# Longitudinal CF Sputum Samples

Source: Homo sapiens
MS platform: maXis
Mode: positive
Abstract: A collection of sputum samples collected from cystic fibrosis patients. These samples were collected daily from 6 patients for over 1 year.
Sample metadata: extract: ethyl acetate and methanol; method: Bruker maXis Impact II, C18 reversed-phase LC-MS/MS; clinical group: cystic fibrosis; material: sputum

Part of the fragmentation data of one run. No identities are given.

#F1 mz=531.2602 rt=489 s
<peaks>
224.0982 (49)
278.0926 (63)
321.2126 (51)
326.2010 (51)
462.3951 (50)
481.3775 (59)
510.2855 (50)
524.3434 (76)
529.3653 (56)
531.2580 (999)
</peaks>

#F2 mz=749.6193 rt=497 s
<peaks>
184.0739 (999)
185.0761 (100)
361.2732 (78)
385.2722 (50)
605.5475 (150)
606.5510 (129)
746.6035 (70)
</peaks>

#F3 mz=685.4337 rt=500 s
<peaks>
168.0702 (133)
184.0745 (706)
265.2644 (93)
353.2628 (270)
424.8161 (66)
439.2007 (84)
497.2781 (80)
553.3435 (66)
608.3942 (144)
685.4348 (999)
</peaks>

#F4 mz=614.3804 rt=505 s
<peaks>
138.0574 (999)
168.0673 (333)
204.0870 (686)
264.2693 (660)
265.2711 (280)
366.1447 (190)
502.4920 (329)
520.5026 (554)
521.5110 (209)
612.3960 (246)
</peaks>

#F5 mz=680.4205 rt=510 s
<peaks>
184.0752 (230)
439.2004 (85)
495.2661 (245)
551.3262 (346)
552.3234 (99)
607.3835 (290)
608.3878 (83)
663.4489 (113)
664.4709 (55)
680.4200 (999)
</peaks>

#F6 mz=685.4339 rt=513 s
<peaks>
184.0771 (208)
209.0408 (51)
225.1090 (53)
335.2162 (62)
379.2742 (55)
409.1986 (54)
609.3960 (57)
664.4574 (65)
665.4582 (64)
685.4337 (999)
</peaks>

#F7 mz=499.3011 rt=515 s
<peaks>
163.1106 (163)
165.0940 (164)
181.1201 (197)
191.1745 (70)
208.1344 (151)
221.0847 (75)
236.1286 (285)
237.1385 (90)
310.1987 (97)
499.2987 (999)
</peaks>

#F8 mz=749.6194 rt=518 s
<peaks>
184.0741 (999)
185.0758 (113)
361.2717 (56)
605.5484 (150)
606.5526 (92)
746.6000 (63)
</peaks>

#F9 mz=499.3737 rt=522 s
<peaks>
95.0881 (172)
121.1067 (156)
162.1271 (372)
163.1137 (455)
180.1378 (167)
190.1248 (703)
208.1335 (571)
218.1212 (156)
236.1282 (999)
254.1369 (690)
</peaks>

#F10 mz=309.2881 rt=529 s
<peaks>
85.0461 (60)
93.0743 (61)
113.0686 (109)
155.9738 (56)
169.0995 (80)
174.1009 (74)
184.8801 (52)
251.2204 (79)
253.2284 (48)
309.2900 (999)
</peaks>

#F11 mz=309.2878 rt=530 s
<peaks>
86.0474 (81)
97.0519 (107)
98.0486 (68)
99.0592 (125)
107.0922 (107)
111.0585 (86)
113.0600 (77)
211.1759 (66)
225.1959 (74)
309.2855 (999)
</peaks>

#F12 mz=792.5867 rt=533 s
<peaks>
146.9838 (105)
184.0737 (999)
185.0756 (59)
587.5381 (79)
605.5461 (118)
606.5491 (53)
733.5136 (286)
734.5178 (156)
735.5270 (197)
792.5870 (328)
</peaks>

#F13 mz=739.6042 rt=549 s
<peaks>
146.9831 (71)
184.0746 (999)
381.2966 (110)
681.4849 (127)
682.4820 (47)
683.4980 (62)
</peaks>

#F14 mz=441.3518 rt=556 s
<peaks>
105.0770 (75)
125.0287 (70)
139.1171 (71)
151.0793 (71)
174.9975 (63)
184.2024 (60)
314.1978 (69)
328.1922 (86)
329.2101 (122)
441.3550 (999)
</peaks>

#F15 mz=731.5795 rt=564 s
<peaks>
184.0739 (999)
337.2713 (111)
338.2742 (73)
339.2870 (210)
340.2922 (46)
392.2887 (47)
</peaks>

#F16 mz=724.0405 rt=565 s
<peaks>
146.9825 (47)
184.0737 (999)
185.0770 (162)
337.2726 (137)
361.2751 (40)
542.4884 (294)
543.4914 (138)
585.5219 (140)
666.4800 (288)
667.4828 (90)
</peaks>

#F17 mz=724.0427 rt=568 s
<peaks>
184.0741 (999)
185.0799 (147)
337.2698 (268)
361.2724 (103)
585.5189 (765)
586.5229 (219)
666.4814 (302)
667.4767 (119)
720.5828 (277)
721.5925 (312)
</peaks>

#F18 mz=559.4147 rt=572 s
<peaks>
123.0677 (80)
153.0941 (126)
177.0878 (999)
177.2153 (80)
193.1192 (381)
199.0970 (114)
281.1673 (143)
309.2006 (430)
338.2365 (109)
441.3139 (147)
</peaks>

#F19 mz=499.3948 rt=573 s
<peaks>
79.0532 (45)
152.0863 (39)
167.1125 (79)
173.1305 (77)
332.1376 (43)
339.1902 (44)
354.4349 (51)
418.2930 (47)
459.3490 (43)
499.3971 (999)
</peaks>

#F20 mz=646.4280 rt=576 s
<peaks>
225.1092 (267)
234.1457 (171)
262.1404 (140)
280.1532 (238)
534.3024 (135)
584.4001 (160)
586.4078 (327)
587.3971 (121)
644.4123 (305)
646.4229 (999)
</peaks>

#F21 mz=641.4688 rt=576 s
<peaks>
216.1406 (107)
232.1292 (168)
234.1479 (999)
260.1280 (315)
262.1417 (285)
278.1399 (177)
280.1532 (873)
281.1596 (320)
477.3192 (279)
532.2798 (134)
</peaks>

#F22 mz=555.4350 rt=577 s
<peaks>
163.1154 (69)
181.1226 (289)
208.1344 (180)
224.1219 (41)
234.1093 (68)
236.1280 (999)
237.1334 (55)
252.1197 (53)
257.1083 (51)
446.2381 (47)
</peaks>

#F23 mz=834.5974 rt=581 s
<peaks>
184.0735 (999)
236.2388 (72)
264.2706 (142)
492.4727 (366)
493.4842 (107)
654.5510 (60)
772.5009 (62)
816.5856 (125)
831.5761 (60)
834.6071 (86)
</peaks>

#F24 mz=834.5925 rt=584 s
<peaks>
184.0728 (969)
236.2367 (485)
254.2461 (102)
264.2672 (631)
282.2751 (117)
474.4656 (226)
492.4725 (999)
493.4789 (402)
816.5831 (272)
817.5842 (106)
</peaks>

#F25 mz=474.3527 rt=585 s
<peaks>
147.1172 (71)
249.0696 (277)
250.0736 (74)
305.1289 (999)
306.1356 (139)
361.1920 (919)
362.1923 (237)
362.2242 (141)
417.2442 (82)
474.3499 (305)
</peaks>

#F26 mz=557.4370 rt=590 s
<peaks>
157.0847 (74)
163.0360 (102)
163.0765 (52)
173.0544 (66)
178.0830 (57)
197.0735 (69)
311.2894 (98)
443.3185 (49)
448.2703 (55)
557.4338 (999)
</peaks>

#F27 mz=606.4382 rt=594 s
<peaks>
217.1232 (252)
235.1348 (250)
258.1478 (261)
276.1584 (999)
322.1660 (469)
336.1805 (497)
337.1792 (232)
434.2866 (432)
494.3075 (205)
606.4359 (643)
</peaks>

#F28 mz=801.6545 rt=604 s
<peaks>
184.0737 (999)
185.0771 (107)
798.6278 (113)
801.6502 (60)
</peaks>

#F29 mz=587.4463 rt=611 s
<peaks>
177.0890 (999)
193.1179 (492)
221.1184 (107)
281.1699 (193)
309.2032 (207)
310.2015 (91)
337.2334 (207)
338.2442 (115)
441.3180 (174)
469.3470 (134)
</peaks>

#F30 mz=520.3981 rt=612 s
<peaks>
149.0979 (197)
191.1062 (338)
192.1132 (124)
208.1340 (120)
250.1437 (999)
251.1461 (211)
278.1386 (345)
296.1495 (213)
408.2706 (146)
520.3979 (245)
</peaks>

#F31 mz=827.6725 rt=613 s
<peaks>
184.0744 (999)
185.0762 (221)
296.0718 (52)
585.5624 (52)
647.5165 (72)
822.6337 (62)
824.5851 (58)
</peaks>

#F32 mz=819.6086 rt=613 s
<peaks>
184.0727 (999)
185.0772 (151)
329.2112 (58)
638.5408 (60)
735.4283 (55)
759.5296 (102)
760.5232 (91)
761.5551 (62)
762.5989 (59)
801.5870 (56)
</peaks>

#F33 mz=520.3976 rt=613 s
<peaks>
163.1123 (146)
190.1239 (214)
191.1068 (207)
209.1134 (136)
250.1449 (999)
251.1448 (128)
278.1390 (204)
296.1506 (213)
408.2692 (99)
520.3977 (234)
</peaks>

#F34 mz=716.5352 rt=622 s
<peaks>
125.0014 (43)
184.0735 (999)
577.5197 (190)
578.5228 (97)
</peaks>

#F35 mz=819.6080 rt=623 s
<peaks>
184.0735 (999)
185.0708 (57)
185.0931 (56)
186.0774 (54)
186.0981 (64)
478.3378 (67)
546.4218 (54)
630.5422 (56)
762.5240 (62)
819.6083 (77)
</peaks>

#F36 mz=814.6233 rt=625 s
<peaks>
184.0732 (999)
629.5325 (42)
810.5869 (152)
811.6058 (54)
811.6718 (48)
812.6223 (126)
814.6231 (187)
</peaks>

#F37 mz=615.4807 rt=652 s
<peaks>
177.0902 (999)
178.0898 (66)
191.1000 (63)
193.1213 (472)
265.1752 (79)
309.2056 (235)
337.2365 (144)
338.2401 (109)
469.3382 (101)
470.3548 (79)
</peaks>

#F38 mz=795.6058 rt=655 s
<peaks>
120.9736 (55)
146.9824 (73)
184.0749 (999)
195.0115 (52)
430.2549 (51)
526.3287 (47)
589.5570 (60)
735.5116 (62)
736.5349 (67)
795.6013 (120)
</peaks>

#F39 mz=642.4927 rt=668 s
<peaks>
133.1086 (118)
173.0437 (96)
181.0635 (97)
185.0830 (115)
207.0686 (134)
208.0685 (94)
213.0779 (999)
267.1270 (99)
283.1564 (86)
369.3478 (100)
</peaks>

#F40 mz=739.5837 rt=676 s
<peaks>
184.0733 (619)
262.1415 (74)
308.1483 (428)
537.5201 (137)
601.5212 (76)
603.5286 (79)
683.5126 (142)
684.4925 (181)
737.4741 (999)
737.5475 (129)
</peaks>

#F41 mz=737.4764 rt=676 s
<peaks>
184.0744 (999)
244.1376 (52)
308.1498 (231)
309.1496 (45)
737.4746 (846)
</peaks>

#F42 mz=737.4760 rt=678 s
<peaks>
184.0744 (780)
185.0793 (98)
186.0781 (40)
288.1221 (45)
308.1486 (302)
324.1399 (36)
737.4739 (999)
</peaks>

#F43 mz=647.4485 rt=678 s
<peaks>
183.0635 (92)
207.1290 (87)
211.0596 (160)
213.0789 (83)
262.2527 (99)
475.3056 (85)
535.3192 (163)
536.3267 (84)
587.4312 (178)
647.4509 (999)
</peaks>

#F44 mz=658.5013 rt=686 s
<peaks>
113.0658 (47)
124.0872 (50)
234.1903 (48)
282.1297 (61)
297.2018 (75)
544.1069 (56)
544.3514 (237)
546.3696 (291)
656.4849 (571)
658.5034 (999)
</peaks>

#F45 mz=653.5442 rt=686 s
<peaks>
216.1012 (121)
220.0955 (101)
234.1163 (152)
236.1310 (103)
262.1089 (452)
263.1208 (104)
264.1227 (999)
280.1176 (311)
282.1378 (204)
544.3679 (194)
</peaks>

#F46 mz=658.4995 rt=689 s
<peaks>
150.0945 (34)
225.0816 (45)
227.0889 (43)
243.0887 (31)
434.2666 (35)
544.3643 (60)
546.3745 (271)
547.3802 (151)
656.4852 (124)
658.5002 (999)
</peaks>

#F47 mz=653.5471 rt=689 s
<peaks>
109.1038 (149)
192.1382 (243)
193.1000 (95)
218.1223 (124)
236.1282 (224)
262.1052 (147)
264.1228 (999)
265.1245 (251)
282.1333 (279)
544.3571 (135)
</peaks>

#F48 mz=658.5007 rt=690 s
<peaks>
264.1229 (27)
265.1270 (31)
282.1408 (29)
322.1404 (31)
434.2466 (45)
546.3764 (306)
547.3740 (154)
548.4014 (40)
655.5227 (27)
658.4989 (999)
</peaks>

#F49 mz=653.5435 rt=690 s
<peaks>
163.1107 (60)
190.1235 (47)
190.1476 (47)
192.1430 (64)
262.1109 (52)
264.1230 (999)
265.1215 (168)
282.1346 (329)
283.1406 (47)
594.4944 (45)
</peaks>

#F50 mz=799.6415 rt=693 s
<peaks>
184.0736 (999)
185.0749 (234)
369.2401 (99)
620.4871 (171)
637.5693 (75)
718.5035 (97)
737.5435 (108)
738.5466 (114)
796.5385 (90)
796.6308 (116)
</peaks>

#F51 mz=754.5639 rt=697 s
<peaks>
77.0458 (90)
133.1041 (123)
184.0730 (999)
361.2788 (157)
362.2802 (214)
614.5550 (104)
709.3823 (174)
710.3870 (380)
711.3827 (934)
712.3857 (310)
</peaks>

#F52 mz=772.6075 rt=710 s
<peaks>
146.9856 (124)
184.0752 (999)
185.0733 (60)
467.2133 (53)
564.5515 (50)
629.5500 (89)
631.5181 (90)
729.4793 (134)
769.5734 (51)
772.6100 (87)
</peaks>

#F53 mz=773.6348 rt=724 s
<peaks>
98.9920 (60)
164.0123 (228)
184.0739 (999)
185.0826 (116)
285.0990 (78)
313.1850 (63)
631.5113 (84)
729.4881 (97)
731.5180 (63)
770.5795 (62)
</peaks>

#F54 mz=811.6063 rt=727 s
<peaks>
184.0764 (999)
185.0764 (175)
605.5578 (114)
625.5259 (155)
626.5221 (187)
627.5274 (90)
750.5407 (120)
752.5471 (83)
808.5819 (126)
809.5826 (157)
</peaks>

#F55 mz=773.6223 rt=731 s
<peaks>
86.1072 (64)
89.0803 (56)
120.9680 (77)
164.0087 (209)
184.0745 (999)
631.5143 (60)
729.4893 (108)
730.4833 (80)
770.4981 (56)
773.6125 (64)
</peaks>

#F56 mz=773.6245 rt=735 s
<peaks>
164.0105 (72)
184.0734 (999)
193.0923 (44)
729.4753 (133)
769.5868 (48)
</peaks>

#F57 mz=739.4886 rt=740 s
<peaks>
164.0105 (144)
184.0754 (165)
330.2740 (99)
361.2696 (123)
514.3341 (93)
537.5284 (119)
538.5345 (97)
558.5226 (90)
683.4966 (246)
739.4879 (999)
</peaks>

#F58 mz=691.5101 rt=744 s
<peaks>
141.0155 (34)
184.0727 (205)
242.0791 (36)
467.2580 (76)
577.3574 (83)
578.3712 (54)
579.3830 (231)
580.3871 (91)
689.4856 (142)
691.5043 (999)
</peaks>

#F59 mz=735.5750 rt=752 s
<peaks>
86.0978 (99)
125.0021 (83)
184.0732 (999)
279.1281 (80)
341.1360 (82)
391.2712 (174)
409.2680 (134)
521.4178 (83)
733.5599 (85)
735.5753 (140)
</peaks>

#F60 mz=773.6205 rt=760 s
<peaks>
164.0111 (135)
184.0737 (999)
185.0789 (92)
195.0012 (72)
463.2220 (85)
729.4838 (160)
730.4821 (103)
731.4799 (95)
769.5917 (70)
771.6017 (66)
</peaks>
